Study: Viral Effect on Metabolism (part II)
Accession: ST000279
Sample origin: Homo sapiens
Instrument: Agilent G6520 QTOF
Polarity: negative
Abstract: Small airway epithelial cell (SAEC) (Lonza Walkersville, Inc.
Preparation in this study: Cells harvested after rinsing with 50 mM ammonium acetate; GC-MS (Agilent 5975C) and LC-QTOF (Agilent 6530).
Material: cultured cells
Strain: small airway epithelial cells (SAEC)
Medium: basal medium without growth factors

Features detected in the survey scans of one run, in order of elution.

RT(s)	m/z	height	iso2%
1101	230.991	1.4e3	-
1102	375.181	1.9e3	-
1102	451.311	1.7e3	-
1103	255.022	1.3e3	-
1103	405.315	1.2e3	-
1103	397.156	1.2e3	-
1104	287.227	2.1e3	-
1104	195.034	1.4e3	-
1105	176.931	1.4e3	-
1107	423.283	2.3e3	-
1107	431.271	1.5e3	-
1107	564.344	1.2e3	-
1107	571.240	1.2e3	-
1108	517.284	1.2e3	-
1108	305.266	1.2e3	-
1109	583.345	2.4e3	-
1109	317.232	1.3e3	-
1110	315.222	1.3e3	-
1111	446.272	1.4e3	-
1111	286.102	1.4e3	-
1111	281.248	1.2e3	-
1112	176.935	1.5e3	-
1112	389.265	1.4e3	-
1112	255.020	1.3e3	-
1112	253.217	1.3e3	-
1112	485.264	1.2e3	-
1114	462.282	1.6e3	-
1114	511.304	1.5e3	-
1116	445.288	2.3e3	-
1116	230.991	1.4e3	-
1117	621.355	1.2e3	-
1118	499.282	1.2e3	-
1119	406.248	1.7e3	-
1119	515.294	1.5e3	-
1119	317.233	1.3e3	-
1119	257.927	1.3e3	-
1120	347.212	2.4e3	-
1121	446.271	1.5e3	-
1121	492.322	1.4e3	-
1122	564.343	1.2e3	-
1124	488.291	1.4e3	-
1124	431.274	1.3e3	-
1126	297.203	2.1e3	-
1126	511.290	1.6e3	-
1126	415.277	1.2e3	-
1127	369.101	1.2e3	-
1127	344.277	1.2e3	-
1128	478.315	1.2e3	-
1128	464.293	1.2e3	-
1129	440.040	2.3e3	-
1129	617.366	1.2e3	-
1130	221.029	1.2e3	-
1131	409.280	2.3e3	-
1131	359.202	2.2e3	-
1131	287.226	1.8e3	-
1133	445.285	1.6e3	-
1133	389.265	1.4e3	-
1133	515.287	1.4e3	-
1133	123.035	1.3e3	-
1133	319.263	1.2e3	-
1134	176.932	1.5e3	-
1135	490.305	1.7e3	-
1135	195.036	1.6e3	-
1135	499.284	1.2e3	-
1136	299.221	1.5e3	-
1136	446.277	1.4e3	-
1136	210.971	1.3e3	-
1137	477.330	2.2e3	-
1137	538.329	1.4e3	-
1138	420.262	1.5e3	-
1138	286.103	1.5e3	-
1138	474.283	1.5e3	-
1138	446.270	1.3e3	-
1138	377.192	1.2e3	-
1138	345.088	1.2e3	-
1139	178.985	1.6e3	-
1139	208.935	1.2e3	-
1140	330.999	2.0e3	-
1140	334.145	1.6e3	-
1140	235.182	1.4e3	-
1142	462.283	1.6e3	-
1142	214.914	1.4e3	-
1143	417.270	2.2e3	-
1143	278.155	1.5e3	-
1143	511.293	1.4e3	-
1143	431.270	1.2e3	-
1144	571.240	1.5e3	-
1145	261.129	1.7e3	-
1145	315.215	1.2e3	-
1146	365.111	1.5e3	-
1146	635.364	1.4e3	-
1147	460.307	1.9e3	-
1147	511.304	1.7e3	-
1148	375.181	1.9e3	-
1149	983.997	2.2e3	-
1149	255.020	1.6e3	-
1149	337.233	1.4e3	-
1149	968.001	1.4e3	-
1149	303.216	1.4e3	-
1149	1177.238	1.2e3	-
1149	230.996	1.2e3	-
1150	492.327	1.5e3	-
1151	445.288	1.9e3	-
1151	61.989	1.4e3	-
1151	339.033	1.3e3	-
1151	488.284	1.3e3	-
1151	235.113	1.2e3	-
1152	253.217	1.5e3	-
1152	274.055	1.2e3	-
1152	392.247	1.2e3	-
1153	286.101	1.5e3	-
1153	361.193	1.3e3	-
1154	485.262	1.3e3	-
1154	502.350	1.2e3	-
1155	420.261	1.4e3	-
1156	301.236	2.3e3	-
1156	291.103	2.3e3	-
1156	365.108	1.5e3	-
1156	431.272	1.2e3	-
1157	291.216	2.3e3	-
1157	451.312	1.6e3	-
1157	315.218	1.2e3	-
1157	392.242	1.2e3	-
1157	499.284	1.2e3	-
1157	584.334	1.2e3	-
1158	490.301	1.5e3	-
1158	464.293	1.3e3	-
1161	255.022	1.6e3	-
1162	418.252	2.2e3	-
1162	474.281	1.6e3	-
1162	515.291	1.2e3	-
1162	491.293	1.2e3	-
1163	180.996	1.8e3	-
1163	235.111	1.2e3	-
1164	430.250	1.3e3	-
1164	499.279	1.3e3	-
1164	278.156	1.2e3	-
1165	511.287	1.7e3	-
1165	462.287	1.6e3	-
1166	262.076	1.6e3	-
1167	286.049	2.1e3	-
1167	351.095	2.0e3	-
1168	297.202	2.0e3	-
1168	488.291	1.2e3	-
1168	537.331	1.2e3	-
1169	419.273	2.3e3	-
1169	436.283	1.6e3	-
1169	197.037	1.4e3	-
1169	533.257	1.2e3	-
1170	446.273	1.3e3	-
1171	262.078	1.7e3	-
1171	261.127	1.5e3	-
1171	488.285	1.3e3	-
1171	517.281	1.2e3	-
1172	303.216	1.4e3	-
1172	457.288	1.2e3	-
1173	214.916	1.3e3	-
1173	478.315	1.2e3	-
1174	490.300	1.5e3	-
1175	442.016	1.2e3	-
1177	134.973	1.3e3	-
1177	650.421	1.3e3	-
1177	383.121	1.2e3	-
1178	419.276	2.1e3	-
1178	431.274	1.2e3	-
1179	287.224	2.2e3	-
1181	195.036	1.6e3	-
1181	396.863	1.4e3	-
1181	255.023	1.4e3	-
1181	168.965	1.2e3	-
1182	225.077	1.7e3	-
1182	345.087	1.4e3	-
1182	327.015	1.2e3	-
1183	409.280	2.3e3	-
1183	220.066	2.0e3	-
1183	318.149	1.6e3	-
1183	514.299	1.3e3	-
1184	196.904	1.2e3	-
1186	744.083	1.4e3	-
1186	478.318	1.2e3	-
1187	490.307	1.7e3	-
1187	176.979	1.2e3	-
1188	286.101	1.5e3	-
1189	485.259	1.4e3	-
1189	270.882	1.2e3	-
1190	563.356	1.2e3	-
1192	291.102	2.0e3	-
1192	566.316	1.2e3	-
1194	263.105	1.3e3	-
1194	361.191	1.2e3	-
1195	406.248	1.5e3	-
1195	195.039	1.4e3	-
1196	537.335	1.2e3	-
1197	235.182	1.3e3	-
1197	488.288	1.3e3	-
1197	286.095	1.2e3	-
1198	255.021	1.4e3	-
1199	120.034	2.2e3	-
1199	490.305	1.4e3	-
1199	446.277	1.3e3	-
